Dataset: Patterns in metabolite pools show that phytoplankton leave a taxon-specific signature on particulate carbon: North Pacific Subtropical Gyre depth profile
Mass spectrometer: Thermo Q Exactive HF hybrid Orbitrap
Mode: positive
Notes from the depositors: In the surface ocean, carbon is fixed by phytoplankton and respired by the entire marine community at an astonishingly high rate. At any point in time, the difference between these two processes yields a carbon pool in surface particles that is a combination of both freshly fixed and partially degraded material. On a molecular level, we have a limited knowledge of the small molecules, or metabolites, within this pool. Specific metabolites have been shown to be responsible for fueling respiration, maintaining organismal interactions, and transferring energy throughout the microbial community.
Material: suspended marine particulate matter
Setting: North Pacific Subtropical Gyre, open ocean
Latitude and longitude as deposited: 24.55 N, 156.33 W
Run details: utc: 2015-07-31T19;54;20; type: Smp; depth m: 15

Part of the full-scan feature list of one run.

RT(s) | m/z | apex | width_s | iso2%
32 | 195.088 | 2.4e5 | 23 | -
32 | 216.096 | 2.1e5 | 5 | -
32 | 113.024 | 1.0e5 | 4 | -
32 | 171.102 | 9.4e4 | 7 | -
32 | 124.041 | 3.8e5 | 1 | -
32 | 177.087 | 6.9e4 | 28 | -
33 | 148.060 | 8.4e4 | 29 | -
34 | 119.045 | 7.1e4 | 29 | -
34 | 195.025 | 6.5e5 | 2 | -
34 | 165.064 | 1.2e5 | 1 | -
34 | 194.041 | 5.4e5 | 2 | -
34 | 141.007 | 2.0e5 | 2 | -
34 | 208.057 | 1.0e5 | 2 | -
35 | 150.028 | 5.3e5 | 1 | -
35 | 166.046 | 2.6e5 | 2 | -
35 | 268.992 | 7.5e5 | 1 | -
35 | 274.460 | 7.0e5 | 2 | -
35 | 190.991 | 6.0e5 | 2 | -
35 | 232.516 | 5.7e5 | 1 | -
35 | 364.118 | 4.9e5 | 4 | -
35 | 379.947 | 4.1e5 | 1 | -
35 | 200.495 | 7.6e5 | 1 | -
35 | 312.283 | 7.4e5 | 1 | -
35 | 333.430 | 6.9e5 | 1 | -
35 | 261.462 | 6.7e5 | 2 | -
35 | 316.943 | 6.2e5 | 1 | -
35 | 280.976 | 6.2e5 | 2 | -
35 | 247.956 | 5.6e5 | 3 | -
35 | 280.993 | 5.4e5 | 1 | -
35 | 480.897 | 5.3e5 | 2 | -
35 | 213.001 | 5.2e5 | 2 | -
35 | 265.967 | 5.2e5 | 3 | -
35 | 191.489 | 5.0e5 | 2 | -
35 | 327.612 | 5.0e5 | 1 | -
35 | 339.946 | 4.8e5 | 2 | -
35 | 274.961 | 4.6e5 | 1 | -
36 | 292.625 | 8.2e5 | 2 | -
36 | 103.548 | 8.1e5 | 2 | -
36 | 340.945 | 8.1e5 | 3 | -
36 | 335.951 | 8.0e5 | 2 | -
36 | 219.991 | 7.9e5 | 2 | -
36 | 293.962 | 7.2e5 | 3 | -
36 | 115.557 | 6.9e5 | 2 | -
36 | 134.081 | 6.7e5 | 3 | -
36 | 292.484 | 6.4e5 | 2 | -
36 | 179.054 | 6.3e5 | 2 | -
36 | 469.888 | 6.2e5 | 2 | -
36 | 334.429 | 6.1e5 | 1 | -
36 | 339.928 | 6.1e5 | 2 | -
36 | 293.302 | 6.1e5 | 2 | -
36 | 395.919 | 6.0e5 | 1 | -
36 | 238.982 | 5.9e5 | 2 | -
36 | 198.005 | 5.4e5 | 3 | -
36 | 528.354 | 4.7e5 | 2 | -
36 | 300.441 | 4.7e5 | 2 | -
36 | 409.920 | 4.1e5 | 2 | -
36 | 292.959 | 8.1e5 | 2 | -
36 | 484.374 | 8.0e5 | 2 | -
36 | 360.441 | 7.7e5 | 2 | -
36 | 306.957 | 7.6e5 | 3 | -
36 | 310.441 | 7.6e5 | 2 | -
36 | 231.108 | 7.4e5 | 3 | -
36 | 222.673 | 7.4e5 | 3 | -
36 | 438.402 | 6.2e5 | 2 | -
36 | 291.445 | 6.0e5 | 2 | -
36 | 322.934 | 5.9e5 | 3 | -
36 | 452.892 | 5.9e5 | 2 | -
36 | 356.922 | 5.7e5 | 2 | -
36 | 240.041 | 5.7e5 | 3 | -
36 | 438.912 | 5.2e5 | 3 | -
36 | 483.374 | 5.1e5 | 3 | -
36 | 502.871 | 4.9e5 | 2 | -
36 | 426.894 | 4.3e5 | 2 | -
36 | 268.452 | 4.3e5 | 2 | -
36 | 414.239 | 4.2e5 | 2 | -
36 | 207.485 | 4.2e5 | 2 | -
36 | 313.929 | 8.3e5 | 2 | -
36 | 103.032 | 8.2e5 | 2 | -
36 | 408.920 | 8.0e5 | 3 | -
36 | 176.554 | 7.9e5 | 2 | -
36 | 300.309 | 7.8e5 | 2 | -
36 | 216.471 | 7.7e5 | 2 | -
36 | 287.966 | 7.6e5 | 2 | -
36 | 91.028 | 7.6e5 | 2 | -
36 | 485.373 | 7.5e5 | 2 | -
36 | 445.392 | 7.4e5 | 2 | -
36 | 481.396 | 7.2e5 | 2 | -
36 | 242.977 | 7.2e5 | 2 | -
36 | 291.943 | 7.1e5 | 2 | -
36 | 255.509 | 7.1e5 | 2 | -
36 | 366.925 | 7.0e5 | 2 | -
36 | 147.031 | 6.8e5 | 3 | -
36 | 413.573 | 6.5e5 | 2 | -
36 | 184.512 | 6.5e5 | 2 | -
36 | 112.987 | 6.5e5 | 2 | -
36 | 321.936 | 6.3e5 | 2 | -
36 | 437.915 | 6.1e5 | 3 | -
36 | 394.411 | 5.9e5 | 2 | -
36 | 503.372 | 5.9e5 | 2 | -
36 | 263.996 | 5.8e5 | 2 | -
